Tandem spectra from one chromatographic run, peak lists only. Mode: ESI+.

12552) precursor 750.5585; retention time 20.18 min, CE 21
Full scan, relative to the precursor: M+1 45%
+++ (>40%):
88.1120 / 750.5581

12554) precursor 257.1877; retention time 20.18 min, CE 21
+++ (>40%):
257.1876
+ (<10%):
195.0128 / 130.9819 / 194.0090 / 196.1535 / 154.9163 / 103.0945 / 221.2081 / 88.0760 / 130.8887

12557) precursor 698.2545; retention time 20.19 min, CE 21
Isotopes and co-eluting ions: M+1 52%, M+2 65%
+++ (>40%):
698.2568 / 369.1222 / 221.0843 / 295.1035
++ (10-40%):
239.0954 / 225.0433 / 102.1274 / 128.9751 / 662.9714 / 361.2933 / 113.9520 / 558.8707 / 572.9031 / 649.7945 / 251.2398 / 525.0317 / 94.9181

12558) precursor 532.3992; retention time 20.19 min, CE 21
+++ (>40%):
142.1226
++ (10-40%):
62.9019 / 274.1456 / 59.8991 / 73.0380

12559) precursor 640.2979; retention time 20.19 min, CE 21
+++ (>40%):
102.1277
++ (10-40%):
103.1311 / 202.0887 / 201.8801 / 160.0188 / 226.0684

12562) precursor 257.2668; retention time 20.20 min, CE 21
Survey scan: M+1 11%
+++ (>40%):
257.2669
+ (<10%):
195.0122 / 197.0781 / 194.0098 / 175.1759 / 196.0058

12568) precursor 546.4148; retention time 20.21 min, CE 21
+++ (>40%):
156.1385
++ (10-40%):
158.9639 / 445.1311 / 232.0494 / 214.8541 / 293.9051

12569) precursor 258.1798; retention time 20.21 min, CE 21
+++ (>40%):
258.1791
+ (<10%):
196.0046 / 117.0580 / 82.9720 / 85.9679 / 67.0440

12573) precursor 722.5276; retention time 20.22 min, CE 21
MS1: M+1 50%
+++ (>40%):
722.5262
++ (10-40%):
663.4515 / 607.3900 / 551.3273 / 495.2657
+ (<10%):
407.0691 / 243.8010 / 417.1612 / 226.7926 / 242.9057 / 176.9763 / 160.8736 / 182.8531 / 389.7175 / 525.6579 / 456.0471

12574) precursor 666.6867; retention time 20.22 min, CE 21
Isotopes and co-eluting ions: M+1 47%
+++ (>40%):
102.1277
++ (10-40%):
666.6891 / 565.5690
+ (<10%):
554.3359 / 187.1287 / 593.5931 / 257.1565

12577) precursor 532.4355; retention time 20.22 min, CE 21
+++ (>40%):
142.1227
++ (10-40%):
530.6006 / 241.9992 / 512.3600 / 132.0907 / 359.8200 / 57.0279 / 314.8513 / 299.1781

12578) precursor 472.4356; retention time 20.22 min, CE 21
+++ (>40%):
102.1277 / 363.3174 / 80.9480 / 233.2643 / 339.1472 / 68.9584 / 105.8705
++ (10-40%):
327.8225 / 68.9342 / 145.8669

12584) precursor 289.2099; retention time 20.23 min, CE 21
+++ (>40%):
88.1121
++ (10-40%):
256.2424 / 162.1487 / 118.4955 / 58.4817 / 67.3834 / 79.1762 / 79.3178

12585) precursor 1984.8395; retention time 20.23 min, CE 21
+++ (>40%):
336.5120 / 633.6135 / 1621.3019 / 359.4169 / 1929.8578 / 687.8738 / 243.7538 / 218.0346 / 440.0443 / 210.7006

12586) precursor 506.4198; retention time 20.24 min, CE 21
+++ (>40%):
102.1278 / 105.0700 / 347.2563 / 71.9018

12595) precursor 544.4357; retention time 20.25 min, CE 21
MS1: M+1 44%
+++ (>40%):
227.0832 / 481.4599 / 158.9641 / 167.9935 / 366.9678 / 518.9573

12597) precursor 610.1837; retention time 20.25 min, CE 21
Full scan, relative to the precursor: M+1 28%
+++ (>40%):
610.1826 / 355.0690
++ (10-40%):
221.0844 / 74.0966 / 109.9785 / 516.1987 / 465.3383 / 563.3209 / 403.8677 / 135.1362 / 179.1618 / 266.2119
+ (<10%):
70.9081 / 72.9126

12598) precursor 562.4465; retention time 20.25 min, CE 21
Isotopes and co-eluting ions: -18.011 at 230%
+++ (>40%):
88.1122
++ (10-40%):
74.0963 / 117.8697 / 410.7748 / 163.8782 / 316.2942 / 74.0539 / 213.0201 / 125.1444 / 96.1088

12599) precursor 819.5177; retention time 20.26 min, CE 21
+++ (>40%):
156.1749 / 671.2685 / 803.9547
++ (10-40%):
775.2535 / 368.9641 / 134.8637 / 183.8728 / 184.0211

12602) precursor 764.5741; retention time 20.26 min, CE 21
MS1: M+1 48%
+++ (>40%):
102.1276
++ (10-40%):
764.5737

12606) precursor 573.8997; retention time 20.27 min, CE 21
+++ (>40%):
201.0686 / 252.2621 / 151.1684 / 249.0694 / 207.9504 / 398.1760 / 222.9744

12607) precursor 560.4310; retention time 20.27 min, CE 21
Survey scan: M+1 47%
+++ (>40%):
170.1544 / 112.8733 / 146.1177 / 441.2050 / 442.7278 / 518.1212 / 269.1712 / 108.8966 / 343.9077 / 142.9900 / 108.9020

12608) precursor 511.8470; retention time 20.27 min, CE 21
+++ (>40%):
133.0859 / 406.7946 / 192.0293 / 124.9571 / 74.0263 / 232.2514

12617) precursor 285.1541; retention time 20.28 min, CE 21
+++ (>40%):
285.1540 / 243.1066 / 201.0598 / 159.0130 / 116.9661
++ (10-40%):
241.0917 / 199.0446
+ (<10%):
136.1739 / 83.0503

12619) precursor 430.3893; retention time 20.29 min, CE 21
+++ (>40%):
158.9641
++ (10-40%):
60.0808
+ (<10%):
64.9775 / 430.3893 / 110.1002

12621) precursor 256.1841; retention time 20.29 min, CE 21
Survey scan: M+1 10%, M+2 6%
+++ (>40%):
256.1841
+ (<10%):
194.0092 / 125.1073

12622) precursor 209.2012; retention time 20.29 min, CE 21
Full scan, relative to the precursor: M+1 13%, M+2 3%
+++ (>40%):
209.2010
+ (<10%):
149.0232 / 167.0338

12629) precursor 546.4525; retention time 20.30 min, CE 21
+++ (>40%):
156.1382 / 249.9003
++ (10-40%):
402.4312 / 70.9117

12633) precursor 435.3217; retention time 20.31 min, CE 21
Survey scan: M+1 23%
+++ (>40%):
435.3246 / 179.9935
++ (10-40%):
57.8409 / 78.6446 / 395.2052 / 151.6891 / 53.1005 / 110.6133

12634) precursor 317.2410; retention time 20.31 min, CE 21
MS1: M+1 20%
+++ (>40%):
102.1277
++ (10-40%):
155.8129
+ (<10%):
94.9985 / 95.9288 / 136.9790

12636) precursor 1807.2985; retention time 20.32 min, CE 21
+++ (>40%):
1380.1736 / 537.4891 / 322.5387 / 575.8559

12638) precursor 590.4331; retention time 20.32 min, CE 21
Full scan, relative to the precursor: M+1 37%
+++ (>40%):
102.1277
++ (10-40%):
330.8441 / 590.4318 / 203.0074 / 270.7311 / 390.9809 / 218.9499 / 148.0336 / 315.1299 / 135.1006

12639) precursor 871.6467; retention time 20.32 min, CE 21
+++ (>40%):
209.2013
++ (10-40%):
382.7638 / 863.4519
+ (<10%):
158.8077 / 136.9032 / 265.2867 / 118.0426 / 249.2579

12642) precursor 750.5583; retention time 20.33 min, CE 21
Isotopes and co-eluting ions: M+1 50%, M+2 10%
+++ (>40%):
88.1120 / 750.5582

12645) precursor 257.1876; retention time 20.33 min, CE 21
+++ (>40%):
257.1876
+ (<10%):
195.0127 / 125.1077 / 166.1652 / 87.9698

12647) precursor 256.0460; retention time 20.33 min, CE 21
+++ (>40%):
256.0459 / 194.0092
+ (<10%):
125.1072

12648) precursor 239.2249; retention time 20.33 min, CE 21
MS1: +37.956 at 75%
+++ (>40%):
102.1277

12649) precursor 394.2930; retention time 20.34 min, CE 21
+++ (>40%):
209.1171 / 394.2981 / 149.0233 / 212.0533 / 214.8573 / 92.0208 / 135.8277 / 251.1996 / 252.9609 / 178.2296

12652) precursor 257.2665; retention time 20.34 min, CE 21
+++ (>40%):
257.2668
+ (<10%):
195.0125 / 196.0057 / 85.8713 / 79.0165 / 140.9800 / 243.8475

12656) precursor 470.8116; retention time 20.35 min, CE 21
+++ (>40%):
363.7902 / 413.2635 / 232.1425 / 284.1382 / 144.0646 / 90.9445

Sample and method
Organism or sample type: Homo sapiens; human cytomegalovirus
Acquired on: Thermo Orbitrap Exploris 240
Run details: time: 72 hours post infection; strain: primary human foreskin fibroblasts (HFF); material: cultured primary fibroblast cells; treatment: HCMV infection with vehicle (water); method: positive mode, reversed phase C18; sample source: Primary human fibroblast cells (HFF)
Data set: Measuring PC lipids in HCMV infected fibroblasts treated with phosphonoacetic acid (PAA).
